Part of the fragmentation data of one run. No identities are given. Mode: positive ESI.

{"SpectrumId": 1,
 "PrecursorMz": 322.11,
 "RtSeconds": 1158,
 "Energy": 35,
 "mass": [129.951,157.971,176.012,193.059,232.983,257.060,265.305,275.994,286.199,304.181,310.273,313.839],
 "rel": [1,4,8,100,3,8,1,3,4,12,6,2]}

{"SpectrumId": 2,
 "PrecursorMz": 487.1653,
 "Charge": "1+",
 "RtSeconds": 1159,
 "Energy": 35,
 "mass": [143.460,306.586,325.007,356.992,469.091],
 "rel": [11,5,100,9,32]}

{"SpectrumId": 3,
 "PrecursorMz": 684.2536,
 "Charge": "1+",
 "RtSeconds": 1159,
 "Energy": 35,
 "mass": [326.050,486.820,487.833,493.078,503.199,505.386,535.847,556.225,587.133,589.126,649.361,666.241,669.223],
 "rel": [9,86,24,7,14,57,100,26,23,24,11,27,17]}

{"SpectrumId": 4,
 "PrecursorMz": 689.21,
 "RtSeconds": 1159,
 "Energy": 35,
 "mass": [509.010,527.221,528.158,671.478],
 "rel": [4,100,2,1]}

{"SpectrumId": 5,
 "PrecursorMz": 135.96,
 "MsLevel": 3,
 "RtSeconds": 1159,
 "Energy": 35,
 "mass": [135.810],
 "rel": [100]}

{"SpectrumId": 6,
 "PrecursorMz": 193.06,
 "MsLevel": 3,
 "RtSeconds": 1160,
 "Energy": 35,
 "mass": [157.873,174.986,176.001],
 "rel": [12,19,100]}

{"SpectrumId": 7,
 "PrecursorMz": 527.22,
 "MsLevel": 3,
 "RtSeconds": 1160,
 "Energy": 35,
 "mass": [203.057,275.055,283.388,305.108,347.253,365.298,381.247,407.271,437.261,467.289,468.221,509.377],
 "rel": [1,3,2,15,16,100,1,19,28,97,6,17]}

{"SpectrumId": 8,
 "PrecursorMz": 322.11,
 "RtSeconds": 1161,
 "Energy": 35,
 "mass": [130.005,157.943,175.110,175.952,193.086,233.038,258.160,276.157,290.041,304.128,313.869],
 "rel": [2,2,3,8,100,3,1,2,2,7,1]}

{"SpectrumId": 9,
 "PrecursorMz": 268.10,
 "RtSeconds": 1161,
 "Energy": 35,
 "mass": [95.002,135.975,196.030,235.947,250.246,256.970],
 "rel": [1,100,1,1,2,1]}

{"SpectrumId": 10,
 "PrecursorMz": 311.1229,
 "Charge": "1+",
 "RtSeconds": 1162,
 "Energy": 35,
 "mass": [136.025,146.977,148.087,165.028,180.084,181.997,226.215,227.193,248.143,265.092,269.979,271.015,276.054,281.354,283.181,290.803,293.163,294.030,300.854,301.748],
 "rel": [12,1,4,16,2,100,2,2,1,3,7,3,3,3,3,1,8,10,1,3]}

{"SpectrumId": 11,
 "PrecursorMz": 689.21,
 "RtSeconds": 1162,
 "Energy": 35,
 "mass": [373.219,496.906,527.213,574.172],
 "rel": [2,1,100,1]}

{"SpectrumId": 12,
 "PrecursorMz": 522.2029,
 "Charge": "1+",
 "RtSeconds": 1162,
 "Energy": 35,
 "mass": [223.241,311.282,325.048,343.177,357.242,359.141,461.269,474.382,478.422,484.311,486.880,504.289,505.081],
 "rel": [6,6,77,34,7,7,10,84,20,19,6,100,40]}

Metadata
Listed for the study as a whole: food metagenome, blank sample
Acquired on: LTQ-FT (Thermo Fisher Scientific)
Run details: organism: food metagenome; food: Tofu
Dataset: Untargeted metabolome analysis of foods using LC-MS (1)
